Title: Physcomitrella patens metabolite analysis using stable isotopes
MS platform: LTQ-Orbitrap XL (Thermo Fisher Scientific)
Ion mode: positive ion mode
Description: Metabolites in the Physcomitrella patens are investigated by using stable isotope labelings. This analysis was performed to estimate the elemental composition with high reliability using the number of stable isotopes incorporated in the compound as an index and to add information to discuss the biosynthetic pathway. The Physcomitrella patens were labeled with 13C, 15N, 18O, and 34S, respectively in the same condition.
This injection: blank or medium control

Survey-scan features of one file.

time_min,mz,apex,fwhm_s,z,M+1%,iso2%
36.64,460.290,1.3e4,181,1,24,-
36.64,424.241,1.2e4,67,-,-,-
36.64,397.222,7.6e3,68,-,-,-
36.64,589.446,6.9e3,66,-,-,-
36.64,198.159,6.7e3,31,-,-,-
36.64,421.317,6.7e3,214,-,-,-
36.64,505.276,6.7e3,142,-,-,-
36.64,532.295,6.3e3,68,-,-,-
36.64,345.204,6.2e3,67,-,-,-
36.64,449.294,4.7e3,237,-,-,-
36.64,378.285,4.7e3,85,-,-,-
36.64,484.312,4.0e3,20,-,-,-
36.64,460.254,3.8e3,42,-,-,-
36.69,127.100,2.3e4,201,-,-,-
36.69,426.238,7.3e3,74,-,-,-
36.69,424.290,6.8e3,100,-,-,-
36.69,775.421,6.7e3,101,-,-,-
36.69,563.420,6.6e3,48,-,-,-
36.69,507.273,5.5e3,65,-,-,-
36.69,606.385,4.6e3,63,-,-,-
36.73,318.185,1.3e4,69,-,-,-
36.73,291.166,1.3e4,62,-,-,-
36.73,548.307,4.8e3,102,-,-,-
36.77,1126.977,1.2e4,83,-,-,-
36.77,399.219,6.7e3,62,-,-,-
36.77,332.279,5.7e3,78,-,-,-
36.77,417.315,5.0e3,70,-,-,-
36.77,558.422,4.3e3,28,-,-,-
36.77,474.343,4.3e3,17,-,-,-
36.77,540.286,4.1e3,51,-,-,-
36.81,841.684,8.6e3,73,-,-,-
36.81,1152.976,7.5e3,76,-,-,-
36.81,426.270,6.0e3,85,-,-,-
36.81,816.687,5.2e3,71,-,-,-
36.81,208.134,5.2e3,46,-,-,-
36.81,378.212,5.0e3,45,-,-,-
36.81,1221.992,4.0e3,22,-,-,-
36.86,316.188,2.2e4,76,-,-,-
36.86,867.683,1.7e4,76,-,-,-
36.86,446.275,1.4e4,240,-,-,-
36.86,289.169,1.2e4,65,-,-,-
36.86,532.355,1.0e4,157,1,36,-
36.86,366.249,9.2e3,88,-,-,-
36.86,474.306,8.4e3,717,-,-,-
36.86,138.995,8.0e3,734,-,-,-
36.86,376.306,7.6e3,214,-,-,-
36.86,664.391,5.3e3,10,-,-,-
36.86,299.912,5.2e3,534,-,-,-
36.86,448.327,4.9e3,214,-,-,-
36.86,610.380,4.7e3,102,-,-,-
36.86,304.248,4.6e3,45,-,-,-
36.86,400.288,4.2e3,68,-,-,-
36.86,1199.994,4.1e3,23,-,-,-
36.86,187.016,4.0e3,21,-,-,-
36.86,155.122,4.0e3,68,-,-,-
36.86,586.333,3.8e3,68,-,-,-
36.90,802.440,1.0e4,75,-,-,-
36.90,508.421,4.6e3,152,-,-,-
36.90,394.280,4.0e3,15,-,-,-
36.94,249.160,1.1e4,13,-,-,-
36.94,294.218,8.4e3,9,-,-,-
36.94,578.594,5.0e3,14,-,-,-
37.01,387.170,1.4e4,6,-,-,-
37.01,432.178,1.2e4,12,-,-,-
37.01,606.349,1.0e4,16,-,-,-
37.01,433.299,5.1e3,132,-,-,-
37.04,285.133,2.9e4,10,-,-,-
37.04,105.070,2.6e4,12,-,-,-
37.04,418.223,2.1e4,12,-,-,-
37.04,369.170,1.9e4,12,-,-,-
37.04,818.412,1.5e4,10,-,-,-
37.04,488.265,1.4e4,10,-,-,-
37.04,486.097,1.3e4,10,-,-,-
37.04,947.588,9.4e3,10,-,-,-
37.04,129.055,9.1e3,10,-,-,-
37.04,578.612,8.9e3,6,-,-,-
37.04,504.095,8.9e3,10,-,-,-
37.04,188.620,8.6e3,26,-,-,-
37.04,188.631,7.9e3,28,-,-,-
37.04,188.635,7.8e3,26,-,-,-
37.04,446.254,7.7e3,12,-,-,-
37.04,147.065,7.5e3,10,-,-,-
37.04,188.639,7.5e3,28,-,-,-
37.04,188.643,6.3e3,33,-,-,-
37.04,486.285,5.9e3,10,-,-,-
37.04,188.646,5.7e3,36,-,-,-
37.04,188.650,5.7e3,36,-,-,-
37.04,288.181,4.0e3,19,-,-,-
37.04,188.658,3.8e3,16,-,-,-
37.07,432.216,2.9e4,12,1,33,-
37.07,165.076,2.9e4,10,-,-,-
37.07,121.065,2.7e4,12,-,-,-
37.07,281.102,2.4e4,10,-,-,-
37.07,770.519,2.1e4,14,1,64,-
37.07,432.282,1.9e4,10,1,41,-
37.07,221.053,1.9e4,10,-,-,-
37.07,474.249,1.3e4,10,-,-,-
37.07,477.076,1.1e4,10,-,-,-
37.07,409.162,9.0e3,12,-,-,-
37.07,480.238,8.6e3,14,-,-,-
37.07,432.183,8.5e3,10,-,-,-
37.07,432.150,7.4e3,10,-,-,-
37.07,188.624,7.3e3,28,-,-,-
37.07,578.638,7.2e3,21,-,-,-
37.07,188.627,6.9e3,33,-,-,-
37.07,769.523,6.9e3,12,-,-,-
37.07,188.616,5.8e3,43,-,-,-
37.07,188.613,5.8e3,31,-,-,-
37.07,188.609,5.5e3,38,-,-,-
37.07,432.344,5.0e3,10,-,-,-
37.07,110.522,4.7e3,8,-,-,-
37.07,188.606,4.7e3,23,-,-,-
37.07,188.654,4.3e3,26,-,-,-
37.10,432.257,3.5e4,16,1,23,-
37.10,387.189,8.3e3,10,-,-,-
37.10,458.234,7.8e3,14,-,-,-
37.10,198.160,7.8e3,46,-,-,-
37.10,445.233,7.3e3,12,-,-,-
37.17,294.277,8.1e3,18,-,-,-
37.17,294.274,7.7e3,18,-,-,-
37.17,280.248,5.2e3,16,-,-,-
37.17,314.269,4.3e3,503,-,-,-
37.17,294.289,4.1e3,11,-,-,-
37.21,294.269,1.9e4,20,-,-,-
37.21,294.257,1.6e4,21,-,-,-
37.21,322.295,1.3e4,16,-,-,-
37.21,158.154,1.0e4,18,-,-,-
37.21,322.259,8.0e3,16,-,-,-
37.21,249.211,6.6e3,16,-,-,-
37.21,115.112,5.8e3,18,-,-,-
37.21,188.636,5.2e3,37,-,-,-
37.25,173.154,3.2e4,20,-,-,-
37.25,290.196,5.4e3,226,-,-,-
37.29,316.285,1.4e4,9,-,-,-
37.29,294.254,1.4e4,13,-,-,-
37.29,295.262,7.8e3,23,-,-,-
37.29,236.184,7.1e3,116,-,-,-
37.29,249.199,6.7e3,33,-,-,-
37.29,294.228,5.5e3,21,-,-,-
37.29,219.174,5.3e3,15,-,-,-
37.29,271.188,4.6e3,13,-,-,-
37.29,378.358,4.4e3,122,-,-,-
37.29,550.114,4.3e3,34,-,-,-
37.29,188.619,4.2e3,61,-,-,-
37.29,286.238,4.1e3,43,-,-,-
37.29,478.264,4.1e3,14,-,-,-
37.29,172.153,4.0e3,95,-,-,-
37.37,444.295,7.5e3,46,-,-,-
37.37,374.217,4.7e3,158,-,-,-
37.37,263.176,4.3e3,109,-,-,-
37.41,867.683,1.6e4,116,1,42,-
37.41,504.317,1.2e4,327,-,-,-
37.41,358.259,7.9e3,275,-,-,-
37.41,532.295,5.7e3,124,-,-,-
37.41,464.137,4.5e3,18,-,-,-
37.41,422.239,4.2e3,51,-,-,-
37.41,586.333,4.1e3,22,-,-,-
37.45,399.219,5.8e3,113,-,-,-
37.45,478.279,5.3e3,106,-,-,-
37.45,816.688,4.1e3,101,-,-,-
37.45,364.269,3.8e3,15,-,-,-
37.49,1152.977,6.9e3,178,-,-,-
37.49,208.134,5.4e3,127,-,-,-
37.49,360.202,4.3e3,96,-,-,-
37.49,421.263,4.1e3,87,-,-,-
37.49,650.375,4.0e3,25,-,-,-
37.53,392.301,6.7e3,283,-,-,-
37.53,510.168,5.1e3,190,-,-,-
37.53,416.374,4.8e3,144,-,-,-
37.53,354.285,4.7e3,68,-,-,-
37.53,507.273,4.5e3,88,-,-,-
37.53,484.312,4.2e3,73,-,-,-
37.53,492.353,4.2e3,34,-,-,-
37.53,624.359,4.1e3,23,-,-,-
37.53,534.364,4.1e3,101,-,-,-
37.57,374.254,1.6e4,93,-,-,-
37.57,1125.975,1.6e4,147,1,75,-
37.57,370.226,9.6e3,115,-,-,-
37.57,546.328,6.7e3,75,-,-,-
37.57,344.207,4.7e3,101,-,-,-
37.57,1199.994,4.6e3,35,-,-,-
37.57,559.314,4.5e3,109,-,-,-
37.57,833.587,4.3e3,130,-,-,-
37.57,842.687,4.2e3,40,-,-,-
37.57,422.330,3.9e3,13,-,-,-
37.62,802.440,9.0e3,129,-,-,-
37.62,342.264,7.0e3,23,-,-,-
37.62,397.222,6.7e3,106,-,-,-
37.62,382.244,4.9e3,85,-,-,-
37.62,548.307,4.4e3,241,-,-,-
37.62,473.289,4.0e3,10,-,-,-
37.66,466.344,4.6e3,36,-,-,-
37.70,366.285,9.6e3,28,-,-,-
37.70,320.207,4.8e3,469,-,-,-
37.74,394.316,2.0e4,26,1,18,-
37.74,444.295,8.8e3,234,-,-,-
37.74,815.685,8.8e3,119,-,-,-
37.74,431.166,8.4e3,38,-,-,-
37.74,1151.974,7.4e3,150,-,-,-
37.74,841.684,7.4e3,116,-,-,-
